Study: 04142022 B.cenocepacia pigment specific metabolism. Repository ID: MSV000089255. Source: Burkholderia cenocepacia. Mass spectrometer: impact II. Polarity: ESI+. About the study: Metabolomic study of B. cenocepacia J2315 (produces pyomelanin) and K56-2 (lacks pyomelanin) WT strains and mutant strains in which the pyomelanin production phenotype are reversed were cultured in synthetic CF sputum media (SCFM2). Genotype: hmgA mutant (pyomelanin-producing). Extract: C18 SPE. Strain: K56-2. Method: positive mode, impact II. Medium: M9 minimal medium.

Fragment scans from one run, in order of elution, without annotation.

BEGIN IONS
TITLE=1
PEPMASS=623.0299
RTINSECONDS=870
125.9906 88
186.9629 55
267.9393 74
269.9363 135
274.9310 60
287.9469 62
289.9424 128
290.9263 90
291.9383 80
311.9465 57
331.9528 230
333.9473 81
351.9588 155
352.9452 78
353.9548 75
373.9649 61
391.9761 60
393.9705 348
413.9755 242
415.9714 161
455.9867 251
475.9934 272
477.9885 407
540.0065 738
541.0096 101
558.0170 272
623.0322 999
END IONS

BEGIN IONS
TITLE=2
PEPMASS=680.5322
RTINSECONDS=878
350.2564 120
353.2657 999
354.2692 152
515.3951 80
515.8953 49
END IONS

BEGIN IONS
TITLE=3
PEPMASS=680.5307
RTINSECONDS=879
350.2576 123
350.7598 48
353.2659 999
354.2695 174
515.3940 89
515.8959 45
END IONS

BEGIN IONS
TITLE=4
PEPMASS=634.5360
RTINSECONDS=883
304.2605 416
305.2630 74
353.2658 999
354.2699 197
END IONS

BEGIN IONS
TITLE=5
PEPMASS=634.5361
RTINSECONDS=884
302.1447 46
304.2606 403
305.2643 72
353.2661 999
354.2691 182
END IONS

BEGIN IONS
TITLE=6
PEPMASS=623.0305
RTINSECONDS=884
125.9910 83
269.9356 93
287.9467 68
289.9429 180
290.9284 92
291.9396 99
329.9566 68
331.9548 231
333.9512 91
351.9583 144
373.9650 82
393.9718 372
395.9675 70
413.9771 282
415.9717 165
455.9883 247
457.9817 93
475.9945 356
477.9891 387
540.0071 733
558.0176 255
623.0312 999
END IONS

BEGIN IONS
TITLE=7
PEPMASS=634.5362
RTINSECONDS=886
304.2608 352
305.2643 69
353.2658 999
354.2689 167
END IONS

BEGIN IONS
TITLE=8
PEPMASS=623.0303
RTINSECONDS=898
125.9913 77
186.9634 65
248.9789 59
269.9360 87
274.9306 68
287.9464 55
289.9435 131
290.9266 100
291.9379 95
311.9478 82
329.9576 56
331.9531 236
333.9496 53
351.9603 161
353.9529 97
373.9639 62
391.9756 65
393.9706 364
395.9652 59
413.9777 195
415.9718 173
455.9867 244
457.9845 94
475.9943 246
477.9884 377
540.0062 650
541.0109 74
558.0162 262
623.0317 999
END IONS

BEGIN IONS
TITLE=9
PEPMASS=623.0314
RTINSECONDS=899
125.9915 132
168.0022 73
186.9633 80
248.9154 69
248.9804 69
267.9413 101
269.9367 149
274.9319 73
287.9468 67
289.9430 179
290.9263 155
291.9374 146
292.9221 85
309.9495 86
311.9465 77
329.9575 130
331.9528 356
333.9499 92
349.9652 103
351.9594 250
352.9452 106
353.9558 90
373.9631 89
391.9756 86
393.9701 468
395.9680 87
413.9769 246
415.9741 270
455.9870 294
457.9813 86
475.9953 378
477.9897 482
540.0052 873
541.0089 139
558.0168 282
623.0322 999
END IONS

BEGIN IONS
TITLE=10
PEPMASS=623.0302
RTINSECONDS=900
125.9912 119
186.9639 61
227.9256 58
248.9795 70
267.9414 75
269.9369 125
274.9330 97
287.9460 100
289.9432 212
290.9267 133
291.9388 154
292.9218 79
309.9518 89
311.9475 86
329.9572 128
331.9540 332
333.9490 88
349.9648 63
351.9611 199
352.9444 88
353.9548 95
371.9676 69
373.9660 98
393.9699 490
395.9661 89
413.9767 213
415.9737 245
455.9860 299
457.9828 74
475.9943 309
477.9910 452
540.0070 806
541.0114 103
558.0182 273
623.0313 999
END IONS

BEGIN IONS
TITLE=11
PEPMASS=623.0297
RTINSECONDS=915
125.9911 105
186.9635 91
267.9421 111
269.9356 84
274.9317 66
287.9489 82
289.9437 170
290.9301 110
291.9381 83
309.9525 73
329.9594 76
331.9540 271
333.9479 96
351.9590 164
353.9553 92
371.9671 59
393.9706 401
395.9657 86
413.9781 262
415.9722 180
455.9862 253
457.9814 82
475.9943 304
477.9904 398
540.0064 753
541.0115 93
558.0159 277
623.0322 999
END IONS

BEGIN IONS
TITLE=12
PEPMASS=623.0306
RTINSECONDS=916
125.9912 135
186.9626 60
229.9237 57
267.9408 87
269.9361 107
274.9333 59
287.9472 82
289.9434 176
290.9273 123
291.9373 87
309.9512 83
311.9482 79
329.9569 76
331.9529 232
351.9589 196
352.9412 61
373.9645 82
393.9716 395
395.9661 95
413.9762 256
415.9722 187
455.9868 291
457.9828 96
475.9945 307
477.9892 504
540.0060 818
541.0091 92
558.0154 280
623.0308 999
END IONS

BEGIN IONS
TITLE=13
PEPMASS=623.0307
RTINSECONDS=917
125.9902 185
186.9641 67
248.9799 61
267.9402 83
269.9356 151
274.9334 88
287.9474 89
289.9440 213
290.9271 119
291.9378 132
292.9211 60
309.9512 56
311.9465 95
329.9565 86
331.9544 319
333.9490 91
351.9602 197
352.9437 74
353.9560 125
373.9628 102
393.9695 463
395.9656 89
413.9765 304
415.9732 230
455.9867 285
457.9836 109
475.9935 359
477.9902 445
540.0063 836
541.0098 125
558.0181 369
623.0310 999
END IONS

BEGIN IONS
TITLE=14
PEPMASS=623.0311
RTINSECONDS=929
125.9916 163
186.9628 107
227.9265 89
229.9206 81
245.9355 61
248.9801 75
267.9409 112
269.9379 169
274.9340 97
287.9463 94
289.9441 227
290.9279 155
291.9376 121
292.9207 89
309.9518 84
311.9474 120
329.9596 133
331.9535 305
333.9489 141
349.9635 71
351.9595 230
353.9561 143
373.9643 123
393.9708 619
395.9666 100
413.9777 347
415.9735 293
455.9878 359
457.9822 137
475.9942 486
477.9901 574
540.0078 957
541.0116 107
558.0176 340
623.0324 999
END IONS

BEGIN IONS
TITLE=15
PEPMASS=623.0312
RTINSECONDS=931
125.9907 165
168.0011 76
186.9626 97
229.9219 66
248.9780 72
267.9405 86
269.9378 152
274.9323 123
287.9486 96
289.9436 198
290.9270 170
291.9390 175
292.9220 94
309.9503 83
311.9481 114
329.9575 107
331.9539 311
333.9483 135
349.9649 73
351.9606 247
352.9446 104
353.9553 155
391.9727 65
393.9709 602
395.9658 103
411.9804 65
413.9763 358
415.9726 200
455.9868 379
457.9833 103
475.9944 441
477.9890 540
540.0067 999
541.0090 87
558.0172 257
623.0322 975
END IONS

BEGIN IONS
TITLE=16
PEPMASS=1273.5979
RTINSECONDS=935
581.2427 135
637.3052 999
638.3087 339
639.3113 61
1273.6016 584
END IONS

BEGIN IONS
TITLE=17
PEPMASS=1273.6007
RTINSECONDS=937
581.2422 426
582.2454 99
637.3046 999
638.3077 331
639.3114 71
1273.5997 727
END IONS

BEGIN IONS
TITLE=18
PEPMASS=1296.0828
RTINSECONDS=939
637.3062 143
638.3091 55
659.2882 999
659.7884 76
660.2923 630
661.2938 163
1296.0853 67
END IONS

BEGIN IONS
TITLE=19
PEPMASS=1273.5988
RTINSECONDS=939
581.2424 131
582.2466 44
637.3042 999
638.3082 333
639.3126 59
1273.6019 743
END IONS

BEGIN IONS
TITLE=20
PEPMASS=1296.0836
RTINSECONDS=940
637.3055 55
659.2867 999
660.2906 349
661.2928 74
977.4341 245
977.9361 291
978.4356 140
978.9406 64
1296.0854 477
END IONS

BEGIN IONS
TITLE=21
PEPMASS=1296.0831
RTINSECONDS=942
637.3052 44
659.2856 999
659.7870 40
660.2894 338
661.2916 68
977.4337 217
977.9374 272
978.4376 154
978.9366 59
1296.0841 448
END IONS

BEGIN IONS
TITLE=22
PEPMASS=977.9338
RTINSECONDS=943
132.0649 46
637.3062 88
659.2844 999
660.2903 327
977.9333 854
END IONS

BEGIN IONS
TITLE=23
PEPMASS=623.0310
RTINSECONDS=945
125.9914 154
186.9628 64
267.9419 64
269.9369 129
274.9311 81
287.9473 81
289.9432 156
290.9270 84
291.9395 93
309.9525 73
311.9465 67
329.9582 92
331.9549 280
333.9500 69
349.9630 76
351.9593 179
353.9558 118
373.9637 81
391.9769 58
393.9711 430
395.9632 92
413.9762 293
415.9726 216
455.9866 255
475.9955 279
477.9903 387
540.0072 756
541.0086 78
558.0162 294
623.0317 999
END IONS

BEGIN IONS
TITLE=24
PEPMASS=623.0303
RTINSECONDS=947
125.9915 118
168.0014 45
186.9633 51
227.9245 44
248.9809 55
269.9365 119
274.9312 79
287.9454 48
289.9420 151
290.9261 103
291.9378 121
292.9227 58
309.9517 68
311.9481 62
329.9576 73
331.9539 279
333.9495 101
351.9597 170
352.9417 59
353.9566 71
371.9697 58
373.9638 82
391.9753 70
393.9712 367
395.9696 76
413.9767 236
415.9725 167
455.9863 248
457.9840 82
475.9931 258
477.9904 486
540.0069 733
541.0103 69
558.0167 251
623.0320 999
END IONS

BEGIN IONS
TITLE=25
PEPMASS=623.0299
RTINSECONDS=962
125.9911 100
168.0022 57
186.9634 68
248.9816 66
267.9438 78
269.9370 124
274.9326 60
287.9461 71
289.9423 149
290.9301 75
291.9380 120
309.9519 82
311.9468 74
329.9598 75
331.9538 235
333.9491 87
351.9602 205
352.9442 63
353.9574 134
373.9644 93
393.9711 421
413.9766 223
415.9724 230
455.9887 305
457.9840 99
475.9944 315
477.9892 486
540.0059 931
558.0182 327
623.0320 999
END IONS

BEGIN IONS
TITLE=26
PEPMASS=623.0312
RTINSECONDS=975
125.9912 97
186.9626 66
191.9574 36
227.9236 36
248.9796 58
269.9371 111
274.9338 60
287.9474 50
289.9427 152
290.9278 99
291.9389 102
292.9231 57
311.9480 71
329.9567 87
331.9542 236
333.9513 100
349.9643 74
351.9596 164
352.9445 60
353.9541 79
371.9673 45
373.9643 86
391.9741 45
393.9720 404
395.9668 75
411.9839 43
413.9774 209
415.9711 180
455.9872 254
457.9851 79
475.9950 287
477.9893 414
540.0070 692
541.0101 102
558.0169 258
623.0314 999
END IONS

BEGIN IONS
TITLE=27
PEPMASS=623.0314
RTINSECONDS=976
125.9910 126
186.9632 76
227.9247 67
229.9225 65
248.9799 73
267.9401 103
269.9361 177
274.9316 73
287.9470 112
289.9427 206
290.9268 133
291.9389 132
309.9514 71
311.9483 104
329.9582 105
331.9537 356
333.9485 120
351.9605 189
352.9439 80
353.9547 125
354.9410 64
373.9644 109
391.9749 74
393.9707 552
395.9660 127
413.9764 320
415.9720 251
455.9875 352
457.9825 109
475.9937 395
477.9899 593
478.9897 70
540.0067 919
541.0114 114
558.0177 397
623.0320 999
END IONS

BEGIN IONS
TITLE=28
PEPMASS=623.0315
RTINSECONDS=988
125.9916 137
229.9215 62
267.9412 66
269.9371 128
274.9323 68
287.9487 80
289.9433 165
290.9257 110
291.9381 116
292.9229 66
311.9471 84
329.9570 88
331.9534 230
333.9495 89
351.9600 189
352.9438 83
353.9558 105
373.9647 78
393.9694 432
413.9754 282
415.9728 154
455.9884 267
457.9824 105
475.9948 325
477.9906 440
540.0060 752
541.0123 114
558.0166 243
623.0311 999
END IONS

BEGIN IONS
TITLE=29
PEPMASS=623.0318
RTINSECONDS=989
125.9912 121
229.9225 65
267.9416 60
269.9376 142
274.9326 62
287.9485 60
289.9436 174
290.9283 116
291.9375 86
309.9519 79
311.9480 75
329.9576 114
331.9545 260
333.9477 81
349.9624 66
351.9610 156
353.9557 119
373.9622 78
393.9705 449
413.9765 239
415.9722 180
455.9885 282
457.9822 80
475.9932 327
477.9895 409
540.0065 765
558.0165 281
623.0306 999
END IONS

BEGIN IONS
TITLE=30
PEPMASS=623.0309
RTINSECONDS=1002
125.9922 133
267.9408 79
269.9369 151
274.9323 78
287.9492 86
289.9444 148
290.9273 110
291.9393 110
329.9586 83
331.9544 270
333.9498 94
349.9655 78
351.9591 167
373.9623 74
393.9707 380
411.9822 65
413.9780 231
415.9732 202
455.9866 263
475.9943 312
477.9895 419
540.0058 750
558.0176 298
623.0314 999
END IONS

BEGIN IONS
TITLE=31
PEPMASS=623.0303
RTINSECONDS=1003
125.9911 77
186.9638 64
267.9425 82
269.9372 123
287.9476 75
289.9435 170
290.9289 122
291.9384 64
311.9500 75
329.9597 88
331.9557 191
333.9484 72
351.9610 117
353.9555 77
393.9709 376
413.9744 189
415.9734 195
455.9880 265
475.9927 309
477.9887 394
540.0058 700
541.0083 103
558.0168 243
623.0309 999
END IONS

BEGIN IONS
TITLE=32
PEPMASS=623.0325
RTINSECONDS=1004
125.9913 97
245.9368 60
269.9376 121
274.9323 56
287.9478 87
289.9432 178
290.9274 119
291.9384 110
309.9530 73
311.9474 70
329.9575 78
331.9537 272
351.9617 173
352.9455 71
353.9557 117
373.9642 79
393.9709 371
413.9773 237
415.9724 183
455.9894 284
457.9851 77
475.9949 304
477.9909 382
540.0078 698
541.0079 99
558.0162 305
623.0303 999
END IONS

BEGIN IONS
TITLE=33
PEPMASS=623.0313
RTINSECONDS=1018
125.9920 128
168.0033 63
186.9632 66
248.9795 48
267.9406 69
269.9367 130
274.9318 63
287.9466 80
289.9438 183
290.9278 79
291.9396 96
292.9223 58
311.9477 58
329.9593 75
331.9539 251
333.9490 99
351.9615 185
352.9435 66
353.9573 115
373.9647 81
391.9734 65
393.9712 431
395.9663 71
413.9769 280
415.9729 239
455.9877 313
457.9862 77
475.9936 316
477.9896 398
540.0067 747
541.0103 110
558.0178 334
620.9087 94
623.0327 999
END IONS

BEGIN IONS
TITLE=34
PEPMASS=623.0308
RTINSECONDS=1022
125.9908 80
267.9417 84
269.9384 131
287.9454 98
289.9427 162
290.9299 95
291.9385 108
331.9533 291
351.9593 212
353.9536 79
373.9642 77
393.9714 400
395.9654 89
413.9772 239
415.9738 169
455.9863 238
457.9851 98
475.9943 278
477.9904 459
540.0074 728
541.0082 116
558.0170 262
620.9084 90
623.0311 999
END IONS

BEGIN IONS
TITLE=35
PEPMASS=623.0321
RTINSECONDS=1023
125.9918 131
186.9626 80
269.9371 108
289.9437 174
290.9258 100
291.9377 76
309.9521 84
329.9590 90
331.9532 265
333.9497 73
351.9587 215
353.9552 102
393.9713 413
413.9751 238
415.9744 186
455.9888 370
457.9868 88
475.9939 344
477.9893 422
540.0068 851
541.0103 106
558.0187 307
620.9152 97
623.0329 999
END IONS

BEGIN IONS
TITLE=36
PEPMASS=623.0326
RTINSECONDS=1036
125.9920 127
186.9640 56
248.9805 48
269.9361 122
274.9323 56
287.9476 59
289.9428 134
290.9283 131
291.9374 64
292.9231 66
309.9496 59
311.9484 65
329.9577 119
331.9535 249
333.9489 62
349.9673 61
351.9595 208
352.9442 54
353.9570 100
373.9661 95
391.9786 59
393.9703 435
413.9771 240
415.9718 219
455.9869 280
457.9830 103
475.9942 307
477.9906 464
540.0074 709
541.0091 82
558.0170 290
623.0325 999
END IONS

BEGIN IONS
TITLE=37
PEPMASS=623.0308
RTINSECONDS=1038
125.9915 122
168.0014 56
186.9638 57
229.9211 51
248.9802 62
267.9436 58
269.9378 115
274.9325 92
287.9478 101
289.9431 159
290.9282 114
291.9386 105
292.9246 69
309.9533 72
311.9455 85
329.9583 67
331.9543 286
333.9484 90
351.9601 193
352.9447 74
353.9565 86
371.9702 57
373.9636 73
391.9756 54
393.9707 397
395.9659 78
413.9771 281
415.9726 198
455.9873 273
457.9834 71
475.9935 284
477.9897 387
540.0064 787
541.0101 106
558.0165 237
623.0324 999
END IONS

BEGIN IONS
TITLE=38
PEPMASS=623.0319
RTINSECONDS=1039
125.9913 130
186.9605 70
227.9256 68
229.9214 70
248.9780 67
267.9432 68
269.9368 112
274.9320 86
289.9434 202
290.9279 115
291.9398 114
309.9522 101
311.9475 66
331.9547 226
349.9635 79
351.9612 197
353.9574 125
373.9653 95
393.9713 364
413.9763 244
415.9739 227
455.9884 269
475.9945 321
477.9899 430
540.0073 784
541.0092 93
558.0183 282
623.0318 999
END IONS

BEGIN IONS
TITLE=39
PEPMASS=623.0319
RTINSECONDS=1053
125.9917 114
248.9793 51
269.9384 87
274.9329 62
289.9433 160
290.9262 93
291.9388 107
309.9501 63
311.9493 69
329.9586 87
331.9543 251
333.9484 96
351.9594 169
353.9563 88
373.9613 90
393.9707 391
413.9767 241
415.9723 203
455.9873 267
457.9826 85
475.9936 320
477.9893 359
540.0051 749
541.0106 121
558.0178 287
623.0314 999
END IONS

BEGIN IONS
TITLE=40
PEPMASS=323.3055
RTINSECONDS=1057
70.0654 51
85.0762 425
323.3050 999
END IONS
